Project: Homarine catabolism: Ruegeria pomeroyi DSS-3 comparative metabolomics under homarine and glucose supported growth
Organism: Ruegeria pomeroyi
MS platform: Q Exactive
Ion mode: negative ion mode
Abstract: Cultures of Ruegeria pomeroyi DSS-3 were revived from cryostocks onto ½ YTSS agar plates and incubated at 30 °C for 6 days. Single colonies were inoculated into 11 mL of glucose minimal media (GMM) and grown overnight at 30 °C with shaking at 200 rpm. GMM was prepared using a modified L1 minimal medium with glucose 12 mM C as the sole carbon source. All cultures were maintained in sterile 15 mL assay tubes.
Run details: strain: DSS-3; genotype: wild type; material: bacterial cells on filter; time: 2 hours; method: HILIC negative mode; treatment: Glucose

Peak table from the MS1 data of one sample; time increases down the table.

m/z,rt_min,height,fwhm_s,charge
61.017,14.34,2.0e5,7,-
124.050,14.34,1.8e5,4,-
74.023,14.34,1.6e5,12,-
90.970,14.38,2.7e5,7,-
214.080,14.38,1.4e5,4,-
66.008,14.38,1.2e5,8,-
218.905,14.41,6.3e4,7,-
154.965,14.43,2.7e5,8,-
264.942,14.43,2.3e5,5,-
123.055,14.43,1.4e5,9,-
409.001,14.43,1.3e5,5,-
528.951,14.43,9.4e4,6,-
232.874,14.43,6.1e4,6,-
84.019,14.43,5.4e4,8,-
176.933,14.45,1.2e5,5,-
336.859,14.45,1.1e5,7,-
252.914,14.46,3.2e5,5,-
270.925,14.46,3.1e5,5,-
166.974,14.46,1.9e5,6,-
348.902,14.46,9.7e4,4,-
238.891,14.48,6.7e4,10,-
80.916,14.48,5.3e4,10,-
238.879,14.48,4.7e4,14,-
96.968,14.50,3.1e5,114,-
78.958,14.50,1.5e5,19,-
146.045,14.51,1.2e5,17,-
158.934,14.53,9.4e4,36,-
235.953,14.54,5.4e4,77,-
111.008,14.54,4.6e4,19,-
144.974,14.54,4.0e4,13,-
237.124,14.56,9.6e4,29,-
354.061,14.56,6.5e4,10,-
221.154,14.56,4.0e4,47,-
305.069,14.56,3.7e4,10,-
236.912,14.57,3.4e4,28,-
225.089,14.59,4.4e4,12,-
164.082,14.59,4.2e4,17,-
138.030,14.61,4.6e4,12,-
94.003,14.61,4.5e4,6,-
205.072,14.61,4.2e4,11,-
174.067,14.61,4.2e4,11,-
183.067,14.61,4.2e4,6,-
161.082,14.61,3.9e4,27,-
192.910,14.63,4.8e4,100,-
135.030,14.63,4.0e4,15,-
126.030,14.63,3.9e4,38,-
112.039,14.63,3.7e4,24,-
74.993,14.64,2.3e5,31,-
136.939,14.64,1.1e5,23,-
132.983,14.64,3.5e4,18,-
102.055,14.66,6.5e4,57,-
96.984,14.68,6.8e4,62,-
107.037,14.69,3.9e4,31,-
61.027,14.69,3.4e4,12,-
189.040,14.71,1.4e5,10,-
105.935,14.71,4.1e4,28,-
214.080,14.73,1.1e5,23,-
129.018,14.73,4.4e4,21,-
173.008,14.74,9.5e4,11,-
224.906,14.74,4.3e4,22,-
61.003,14.76,6.5e4,15,-
122.035,14.78,2.1e5,9,-
130.040,14.78,2.1e5,8,-
175.062,14.78,1.4e5,7,-
107.024,14.78,1.4e5,8,-
90.008,14.78,1.2e5,15,-
190.073,14.78,8.5e4,5,-
161.046,14.78,7.5e4,6,-
89.013,14.78,6.5e4,4,-
228.089,14.78,5.8e4,38,-
191.093,14.78,5.5e4,22,-
174.078,14.78,4.8e4,5,-
184.062,14.78,4.7e4,7,-
158.046,14.78,4.5e4,23,-
185.082,14.78,4.4e4,11,-
204.089,14.78,4.2e4,6,-
178.061,14.78,4.0e4,10,-
151.050,14.78,3.4e4,6,-
156.056,14.78,3.3e4,11,-
72.992,14.80,4.0e4,35,-
82.048,14.80,3.9e4,30,-
115.075,14.81,1.3e5,53,-
155.946,14.81,4.6e4,71,-
154.946,14.83,3.5e5,164,-
173.957,14.83,1.2e5,109,-
191.057,14.83,3.4e4,11,-
214.081,14.84,1.0e5,10,-
61.016,14.84,9.6e4,7,-
100.945,14.84,6.3e4,30,-
175.024,14.88,2.7e5,11,-
61.004,14.91,5.3e4,13,-
242.904,14.92,4.0e4,32,-
162.078,14.92,3.6e4,10,-
174.066,14.92,3.6e4,12,-
119.060,14.94,3.9e4,27,-
112.039,14.94,3.4e4,8,-
94.003,14.96,5.8e4,8,-
100.003,14.96,5.7e4,7,-
89.013,14.96,5.1e4,26,-
165.077,14.96,4.6e4,26,-
